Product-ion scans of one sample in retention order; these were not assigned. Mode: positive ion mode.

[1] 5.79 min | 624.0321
+++, over 25%: 622.0287
++, 5 to 25%: 477.9895,540.0056,475.9912,393.9682,351.9614
+, up to 5%: 331.9554,289.9415,413.9759,558.0168,457.9895,246.9177,336.9439,622.2464,291.9372,559.0209,271.9312,269.9320

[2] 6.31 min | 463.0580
+++, over 25%: 219.0947,134.0964,242.9732,244.9714,181.0008,220.0988,179.0019
++, 5 to 25%: 208.9942,188.0512,143.0253,246.9681,206.9979,463.0602,221.0917,461.0602,243.9746,180.0060,144.0300

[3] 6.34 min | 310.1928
+++, over 25%: 228.1515,230.1486
++, 5 to 25%: 229.1536,175.1459,192.1760,310.1920,133.1036,101.0144,193.1812,105.0694
+, up to 5%: 149.1313,107.0880,126.1266,154.1216,176.1511

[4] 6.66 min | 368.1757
+++, over 25%: 368.1759
+, up to 5%: 284.1733,324.3220,293.9041,366.2417

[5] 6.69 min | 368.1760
+++, over 25%: 368.1756
+, up to 5%: 105.0696,333.2576,284.1713,324.3238,243.1306,332.1985

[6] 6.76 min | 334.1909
+++, over 25%: 334.1914
+, up to 5%: 207.1060

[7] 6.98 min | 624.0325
+++, over 25%: 622.0287
++, 5 to 25%: 540.0043,475.9926,477.9860,558.0183,455.9862,393.9680,415.9686,331.9512
+, up to 5%: 287.9434,413.9713,351.9630,624.0283,414.9546,457.9899,311.9503,290.9285,246.9222

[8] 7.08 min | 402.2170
+++, over 25%: 402.2161
++, 5 to 25%: 366.2415,271.1617
+, up to 5%: 296.2903,344.2632

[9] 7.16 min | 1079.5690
+++, over 25%: 559.2646,560.2662
++, 5 to 25%: 561.2719,562.2552
+, up to 5%: 543.2878

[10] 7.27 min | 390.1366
+++, over 25%: 390.1365
+, up to 5%: 357.2428

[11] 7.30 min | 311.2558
+++, over 25%: 311.2576
++, 5 to 25%: 259.2026,175.1106,291.2310
+, up to 5%: 241.1965

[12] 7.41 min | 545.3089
+++, over 25%: 545.3074,407.2018
++, 5 to 25%: 389.1913,543.2980,267.0844,408.2063,273.1419,411.2466,254.1066,311.1177,525.2798
+, up to 5%: 268.0854,231.1346,390.2026,355.1370,157.0460,247.1644,412.2495

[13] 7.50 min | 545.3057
+++, over 25%: 545.3081,407.2024
++, 5 to 25%: 267.0854,543.2913,254.0988,157.0437,172.0984,389.1915,335.1890,273.1433,391.2280,247.1692,317.1840,311.1073,525.2878,408.2174,355.1345,385.2811

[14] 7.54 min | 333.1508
+++, over 25%: 333.1499,331.2216,205.1558,185.0100,315.2299,172.0968
++, 5 to 25%: 204.1360,331.2679,183.0182

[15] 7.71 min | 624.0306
+++, over 25%: 622.0291
++, 5 to 25%: 540.0054,331.9551,393.9714,269.9359
+, up to 5%: 558.0126,477.9923,172.0986,415.9795,396.9461,271.9268,475.9945,624.0397,285.9450,478.9861,255.0976,455.9902,351.9566

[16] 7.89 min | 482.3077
+++, over 25%: 482.3086
++, 5 to 25%: 254.0996,334.1828,150.0369
+, up to 5%: 166.0673,335.1901,248.1430,314.1899,440.3024,140.0535,172.0950,264.1464,149.0929

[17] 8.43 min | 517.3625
+++, over 25%: 517.3652
++, 5 to 25%: 517.4482

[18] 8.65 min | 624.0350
+++, over 25%: 622.0284
++, 5 to 25%: 540.0060
+, up to 5%: 624.0352,622.1270,415.9718,558.0208,496.0057,351.9572,622.3839,477.9941,277.2008,371.2549,455.9919,393.9669,248.9818

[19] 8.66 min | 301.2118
+++, over 25%: 301.2110,258.2504
++, 5 to 25%: 276.2613
+, up to 5%: 259.2538,257.2486,241.2428,240.2396,275.2591,124.1230,136.1175

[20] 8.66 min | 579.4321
+++, over 25%: 301.2120,579.4343
++, 5 to 25%: 302.2128,325.2134,577.2455,155.1020,576.5057
+, up to 5%: 303.2164

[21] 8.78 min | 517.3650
+++, over 25%: 517.3646
++, 5 to 25%: 107.0845

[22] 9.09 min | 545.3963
+++, over 25%: 545.3957
++, 5 to 25%: 469.2723,256.2647

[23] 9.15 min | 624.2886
+++, over 25%: 622.0286
++, 5 to 25%: 540.0082,624.2934,393.9652,477.9900,455.9903,546.2629,545.2522,558.0192,243.9409,333.9600,622.3091
+, up to 5%: 475.9986,517.2258,125.9909,622.2622,351.9588,478.9896

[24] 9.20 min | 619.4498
+++, over 25%: 477.9897,540.0085,393.9684,475.9865,289.9440,309.9465,455.9856,310.9907,619.4459,558.0159,413.9811,329.9557,415.9691
++, 5 to 25%: 269.9446,125.9893,496.0134,540.0746,541.0062

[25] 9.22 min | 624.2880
+++, over 25%: 622.0304
++, 5 to 25%: 545.2558,624.2907,540.0032,331.9510,546.2598,573.2468,289.9438,415.9742,605.2684
+, up to 5%: 541.0060,477.9852,513.2295,311.9449,457.9822,535.2701,187.1478,351.9545

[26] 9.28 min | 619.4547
+++, over 25%: 540.0032,619.4536,477.9830,475.9936
++, 5 to 25%: 331.9528,290.9301,455.9916,351.9622,415.9717,289.9455,558.0224,287.9529,305.9640,545.2430

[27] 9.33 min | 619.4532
+++, over 25%: 540.0046,558.0201,393.9641,475.9888,619.4543,477.9940,455.9853,252.9274,351.9540,415.9725,541.0059,416.9578,373.9770
++, 5 to 25%: 331.9530,287.9472

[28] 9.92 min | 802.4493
+++, over 25%: 802.4467
++, 5 to 25%: 526.3146,426.2624,231.1677,633.4406,143.1088,157.1208
+, up to 5%: 417.1931,161.1213,199.1501,549.3643,373.7726,622.4243,408.2487,666.4496,579.3728,427.2619,781.5374

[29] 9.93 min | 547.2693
+++, over 25%: 547.2726
++, 5 to 25%: 476.2195,462.1927,488.2342,487.2460,517.2607,477.2221
+, up to 5%: 473.2010,515.2440,516.2594,491.2370,504.2491,460.2487,474.2054,518.2572,490.2339,489.2327,452.2157

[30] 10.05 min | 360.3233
+++, over 25%: 360.3236
++, 5 to 25%: 360.2379

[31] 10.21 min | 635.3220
+++, over 25%: 635.3206,561.2854
++, 5 to 25%: 563.3018,562.2811,459.2188,564.3042,535.2715,533.2559,461.2344,460.2184,534.2594,447.2228,589.2784,518.2595,633.4756,487.2438,607.2802,473.2393

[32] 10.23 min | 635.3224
+++, over 25%: 635.3246,561.2856
++, 5 to 25%: 562.2908,535.2720,563.2949,461.2298,564.2972,533.2480,447.2171,607.2850,515.2310,473.2292,534.2660,487.2561
+, up to 5%: 506.2533,589.2712,186.1267

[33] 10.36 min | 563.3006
+++, over 25%: 563.2996
++, 5 to 25%: 535.2756,561.2805,435.2519,532.2526,433.2010,561.4018
+, up to 5%: 445.2306,433.2480,436.2524,473.1885,254.1011,448.2218,505.2594,447.2124,504.2552,434.2405,534.2595

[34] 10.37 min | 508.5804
+++, over 25%: 508.5818
++, 5 to 25%: 508.6500

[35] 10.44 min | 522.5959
+++, over 25%: 522.5984
++, 5 to 25%: 190.9018

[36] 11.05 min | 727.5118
+++, over 25%: 727.5128,641.4741
++, 5 to 25%: 642.4783,411.2733,447.3005,186.1244,593.3909,389.2519,392.2550,522.5903,277.1814,708.4438,561.3562,679.4556,622.4188,173.1140,665.4404,494.5674

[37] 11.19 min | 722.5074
+++, over 25%: 685.4321
++, 5 to 25%: 722.5154,686.4365,447.2996,635.4203,663.4581,621.4227,606.3945,505.3303,563.3718,651.4205,700.9733,277.1800,161.1212,539.8552,186.1215,665.4528,607.4066

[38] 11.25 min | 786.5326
+++, over 25%: 124.0869
++, 5 to 25%: 563.3708,723.4862,608.3995,786.5396,665.4474,505.3343,621.4321,447.2958,783.7648,781.5228,607.4002,783.5442,173.1167,598.3928,123.0938,390.2506,783.0178

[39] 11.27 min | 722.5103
+++, over 25%: 685.4356
++, 5 to 25%: 722.5075,686.4407,495.2686,663.4575,505.3290,506.3309,607.3996,685.5419,549.3624,363.9050,491.3314,117.0909,266.1725,579.3619,665.4439,511.3412
+, up to 5%: 233.1764

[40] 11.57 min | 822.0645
+++, over 25%: 819.5471,767.5132,549.3591,820.3030,665.4479,820.0515,621.4194,781.5297,491.3188,607.4062,175.1318,179.1178,723.4860,822.0668,679.4589,608.3986,710.4676,563.3758

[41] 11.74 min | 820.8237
+++, over 25%: 563.3729,607.4066,679.4620,665.4402,157.1224,505.3287,549.3606,173.1176,621.4142,175.1320,737.5027,709.4699,811.5356,491.3214,651.4290,781.5331,723.4826,389.2505

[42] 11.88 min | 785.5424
+++, over 25%: 723.4827,175.1319,563.3767,117.0905,781.5333,621.4193,505.3369,124.0871,549.3647,783.5327,785.5485,783.2803,593.3783,665.4447,607.4021,491.3192,783.0212,447.2921

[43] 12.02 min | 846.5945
+++, over 25%: 175.1330,549.3586,208.1405,665.4460,117.0927,825.5563,709.4764,845.0709,781.5225,491.3203,115.0734,737.4937,723.4952,679.4614,233.1758,563.3727,505.3365,846.5962

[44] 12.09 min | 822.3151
+++, over 25%: 822.3177,820.5503,175.1305,505.3333,819.5622,621.4165,173.1169,679.4661,665.4399,117.0918,786.5398,709.4728,489.3083,723.4778,447.2928,607.3989,115.0743,433.2790

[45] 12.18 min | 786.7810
+++, over 25%: 786.7846
++, 5 to 25%: 783.2881,563.3761,621.4169,723.4813,651.4355,491.3152,679.4656,665.4496,784.2930,781.5228,783.5403,549.3549,783.7786,175.1339,535.3428,331.2085,622.4186

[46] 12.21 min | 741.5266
+++, over 25%: 741.5276
++, 5 to 25%: 655.4908,656.4953
+, up to 5%: 657.4916,236.1505,622.4071,635.4188,739.4707,548.3385,505.3355,561.3622,504.3227,229.1558,491.3150,555.3543,679.4516,723.4824,665.4409

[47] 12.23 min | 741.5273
+++, over 25%: 741.5273
++, 5 to 25%: 655.4910,656.4964,569.4479
+, up to 5%: 570.4532,665.4393,115.0734,657.4924,175.1287,535.3427,547.3500,563.3801,634.4236,424.2738,504.3383,482.3076,506.3347,433.2703

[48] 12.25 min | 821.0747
+++, over 25%: 549.3578,621.4170,562.3739,447.2936,819.5436,175.1342,491.3225,709.4733,591.3887,117.0910,679.4602,723.4849,651.4263,563.3747,598.3990,561.3649,475.3066,505.3332

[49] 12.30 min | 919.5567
+++, over 25%: 919.5556,578.2872
++, 5 to 25%: 563.2638,477.2599,504.2479,506.2693,518.2324,478.2696,622.2785,507.2706,491.2389,604.2629,519.2730,579.2916,535.2648,869.5669,549.2479,99.0806

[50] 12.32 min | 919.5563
+++, over 25%: 919.5579,563.2654,578.2859
++, 5 to 25%: 477.2645,518.2271,491.2425,604.2671,506.2710,579.2880,519.2714,622.2763,507.2712,564.2701,535.2336,651.2790,520.2744,504.2460,591.2518

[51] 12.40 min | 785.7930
+++, over 25%: 505.3371,621.4177,679.4563,785.7875,115.0778,783.2707,783.5283,117.0906,186.1217,782.5320,313.1998,665.4457,475.3074,460.3060,608.4073,723.4911,447.2925,772.5213

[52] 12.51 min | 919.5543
+++, over 25%: 919.5584,622.2788
++, 5 to 25%: 578.2850,563.2631,564.2703,579.2864,623.2864,535.2254,492.2481,549.2403,536.2349,518.2316,621.4255,447.2861,651.2817,650.4246,161.1171,651.4211

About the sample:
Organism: Cyanobacteria
Acquired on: maXis
Data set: Cyanobacteria Plate 32 33 34
